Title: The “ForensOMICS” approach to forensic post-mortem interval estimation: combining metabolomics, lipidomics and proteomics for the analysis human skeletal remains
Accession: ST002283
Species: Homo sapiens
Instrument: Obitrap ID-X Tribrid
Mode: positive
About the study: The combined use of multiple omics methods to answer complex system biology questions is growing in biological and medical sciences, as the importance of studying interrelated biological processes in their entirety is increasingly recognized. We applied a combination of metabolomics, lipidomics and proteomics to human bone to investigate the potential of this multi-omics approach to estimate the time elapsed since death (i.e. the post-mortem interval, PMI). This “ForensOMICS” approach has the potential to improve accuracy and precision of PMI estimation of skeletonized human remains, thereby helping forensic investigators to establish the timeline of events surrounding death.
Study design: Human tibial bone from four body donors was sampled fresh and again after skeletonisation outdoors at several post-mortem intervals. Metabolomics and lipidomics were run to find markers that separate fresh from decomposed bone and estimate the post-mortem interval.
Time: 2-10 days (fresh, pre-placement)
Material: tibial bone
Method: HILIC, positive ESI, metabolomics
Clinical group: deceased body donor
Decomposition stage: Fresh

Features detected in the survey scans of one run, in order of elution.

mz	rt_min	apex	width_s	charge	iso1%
711.438	2.26	1.9e5	5	2	107
851.579	2.26	1.9e5	3	2	67
688.985	2.26	1.8e5	4	-	-
348.253	2.26	1.8e5	3	-	-
395.304	2.26	1.7e5	2	-	-
663.452	2.26	1.7e5	10	-	-
728.587	2.26	1.7e5	5	-	-
675.472	2.26	1.5e5	2	-	-
832.633	2.26	1.5e5	8	-	-
964.711	2.26	1.5e5	4	-	-
358.243	2.26	1.4e5	3	-	-
573.730	2.26	1.4e5	8	3	141
656.529	2.26	1.0e5	4	-	-
419.315	2.26	1.0e5	11	-	-
552.482	2.26	1.0e5	24	-	-
350.232	2.26	1.0e5	4	-	-
394.352	2.26	1.0e5	12	-	-
921.689	2.26	9.3e4	10	-	-
105.127	2.26	9.2e4	2	-	-
102.683	2.26	8.9e4	5	-	-
477.309	2.26	8.7e4	13	-	-
105.072	2.26	7.9e4	4	-	-
506.392	2.26	7.9e4	21	-	-
249.148	2.26	7.7e4	3	-	-
270.315	2.26	7.6e4	3	-	-
733.953	2.26	7.6e4	4	-	-
195.112	2.26	6.9e4	5	-	-
117.102	2.27	2.6e5	4	-	-
674.467	2.27	1.1e5	4	-	-
286.310	2.27	1.1e5	3	-	-
402.269	2.27	1.0e5	4	-	-
645.781	2.27	9.9e4	5	3	66
630.768	2.27	9.7e4	5	-	-
596.508	2.27	9.3e4	13	-	-
201.109	2.27	9.2e4	5	-	-
217.106	2.27	8.4e4	5	-	-
372.221	2.27	7.9e4	3	-	-
144.065	2.27	6.7e4	5	-	-
367.268	2.27	5.9e4	5	-	-
652.791	2.28	1.3e5	4	-	-
184.133	2.28	5.5e4	3	-	-
494.811	2.30	2.0e5	4	-	-
483.878	2.30	1.0e5	25	-	-
471.795	2.30	8.0e4	5	-	-
602.442	2.30	1.8e5	11	-	-
266.136	2.30	1.6e5	4	-	-
528.405	2.30	1.5e5	4	-	-
200.128	2.30	1.3e5	6	-	-
267.179	2.30	1.0e5	5	-	-
446.295	2.30	9.1e4	3	-	-
511.326	2.30	8.8e4	16	-	-
426.358	2.30	8.7e4	3	-	-
496.420	2.30	7.6e4	16	-	-
524.451	2.30	7.5e4	9	-	-
874.094	2.30	7.0e4	6	-	-
718.995	2.30	6.6e4	5	-	-
697.485	2.30	6.2e4	3	-	-
445.288	2.30	5.7e4	10	-	-
776.535	2.31	3.3e5	2	2	58
616.457	2.31	3.2e5	20	-	-
712.506	2.31	3.0e5	2	-	-
572.431	2.31	2.6e5	11	-	-
549.342	2.31	2.6e5	3	2	60
816.638	2.31	2.3e5	8	1	50
754.521	2.31	2.3e5	3	-	-
682.998	2.31	2.1e5	10	-	-
718.493	2.31	1.9e5	3	-	-
588.405	2.31	1.6e5	5	3	93
577.365	2.31	1.6e5	10	2	49
798.547	2.31	1.6e5	5	-	-
740.507	2.31	1.5e5	4	2	143
508.324	2.31	1.5e5	8	3	69
227.175	2.31	1.4e5	5	-	-
684.560	2.31	1.4e5	11	-	-
733.451	2.31	1.4e5	3	-	-
621.894	2.31	1.4e5	7	-	-
675.135	2.31	1.4e5	2	-	-
212.127	2.31	1.3e5	3	-	-
450.357	2.31	1.3e5	5	-	-
570.456	2.31	1.2e5	6	-	-
660.984	2.31	1.2e5	10	-	-
469.360	2.31	1.1e5	15	-	-
567.361	2.31	1.0e5	3	-	-
690.995	2.31	9.9e4	7	-	-
536.402	2.31	9.6e4	7	-	-
603.081	2.31	8.6e4	5	3	108
700.555	2.31	8.3e4	22	-	-
301.164	2.31	8.1e4	6	-	-
552.685	2.31	8.0e4	3	-	-
757.034	2.31	7.9e4	16	-	-
540.446	2.31	6.3e4	7	-	-
480.425	2.31	5.9e4	7	-	-
230.138	2.31	5.8e4	5	-	-
729.589	2.31	5.6e4	5	-	-
166.122	2.32	6.6e4	5	-	-
173.459	2.33	2.5e5	6	-	-
341.157	2.33	1.1e5	5	-	-
762.519	2.33	8.3e4	4	2	80
681.808	2.34	2.5e5	5	-	-
571.857	2.34	1.6e5	5	-	-
114.086	2.34	1.3e5	5	-	-
624.956	2.34	9.0e4	10	-	-
977.666	2.34	8.8e4	5	-	-
264.232	2.34	8.3e4	3	-	-
594.946	2.34	7.7e4	18	-	-
820.559	2.34	7.5e4	5	-	-
253.162	2.34	7.2e4	3	-	-
199.107	2.34	6.5e4	6	-	-
286.273	2.34	5.7e4	3	-	-
285.130	2.35	3.8e5	5	1	20
977.165	2.35	2.1e5	6	-	-
194.117	2.35	1.4e5	13	-	-
329.004	2.35	1.3e5	17	-	-
229.190	2.35	1.2e5	5	-	-
219.174	2.35	1.1e5	3	-	-
215.102	2.35	9.1e4	5	-	-
493.984	2.35	8.5e4	10	-	-
400.378	2.35	7.1e4	3	-	-
125.071	2.35	7.1e4	6	-	-
245.138	2.35	6.2e4	3	-	-
283.153	2.35	5.9e4	5	-	-
490.321	2.35	5.8e4	3	-	-
244.205	2.36	7.6e4	2	-	-
128.070	2.36	6.9e4	14	-	-
571.355	2.37	1.8e5	5	-	-
567.727	2.37	7.5e4	4	3	82
273.144	2.38	3.2e5	4	-	-
696.482	2.38	2.4e5	7	-	-
227.138	2.38	1.8e5	6	-	-
514.010	2.38	1.4e5	4	-	-
657.789	2.38	1.4e5	6	-	-
501.015	2.38	1.2e5	4	-	-
295.163	2.38	1.0e5	5	-	-
273.180	2.38	8.6e4	4	-	-
516.007	2.38	8.4e4	4	-	-
784.533	2.38	7.4e4	3	-	-
234.112	2.38	6.9e4	2	-	-
420.347	2.38	6.9e4	10	-	-
503.012	2.38	6.8e4	3	-	-
582.403	2.38	6.0e4	4	-	-
632.433	2.38	5.6e4	6	-	-
295.126	2.39	1.8e5	4	-	-
255.133	2.39	9.4e4	5	-	-
186.112	2.39	9.2e4	6	-	-
472.983	2.39	7.2e4	4	-	-
214.252	2.40	3.3e5	4	1	16
350.305	2.40	1.3e5	5	-	-
593.368	2.40	1.2e5	6	2	55
725.834	2.40	9.4e4	4	-	-
174.148	2.40	6.9e4	2	-	-
282.074	2.41	1.3e5	5	-	-
215.978	2.41	1.2e5	2	-	-
354.217	2.41	1.1e5	4	-	-
582.737	2.41	7.8e4	4	-	-
290.044	2.41	7.4e4	6	-	-
615.883	2.41	5.9e4	3	-	-
250.143	2.42	3.4e5	5	1	18
436.342	2.42	1.5e5	4	-	-
326.305	2.42	7.3e4	3	-	-
208.133	2.42	5.8e4	11	-	-
270.169	2.43	1.7e5	5	-	-
559.138	2.43	1.6e5	3	-	-
226.143	2.43	1.5e5	5	-	-
569.894	2.44	1.6e5	5	2	74
615.381	2.44	1.2e5	5	-	-
328.222	2.44	7.2e4	6	-	-
346.277	2.44	6.3e4	8	-	-
580.900	2.45	1.0e5	6	2	93
134.060	2.45	5.6e4	3	-	-
753.848	2.46	3.5e5	5	3	124
729.829	2.46	3.4e5	4	3	176
768.523	2.46	1.7e5	5	3	171
482.404	2.46	1.2e5	9	-	-
591.907	2.46	1.0e5	4	-	-
349.183	2.46	8.7e4	9	-	-
354.238	2.46	8.1e4	6	-	-
123.116	2.46	6.9e4	8	-	-
211.144	2.46	6.8e4	8	-	-
552.131	2.46	6.8e4	5	-	-
556.441	2.46	5.8e4	7	-	-
326.232	2.46	5.7e4	11	-	-
370.197	2.46	5.5e4	2	-	-
412.342	2.46	5.5e4	3	-	-
557.914	2.47	3.8e5	4	-	-
520.332	2.47	3.6e5	14	1	24
860.665	2.47	2.5e5	11	-	-
643.405	2.47	2.5e5	5	-	-
772.613	2.47	2.3e5	9	-	-
364.186	2.47	2.1e5	3	-	-
340.196	2.47	2.0e5	4	-	-
210.110	2.47	2.0e5	5	-	-
581.152	2.47	1.9e5	6	2	49
783.198	2.47	1.9e5	3	3	128
608.384	2.47	1.8e5	23	-	-
744.503	2.47	1.8e5	5	3	181
876.660	2.47	1.8e5	10	-	-
621.392	2.47	1.8e5	5	1	35
637.395	2.47	1.8e5	3	2	43
524.373	2.47	1.7e5	8	3	75
537.675	2.47	1.7e5	5	-	-
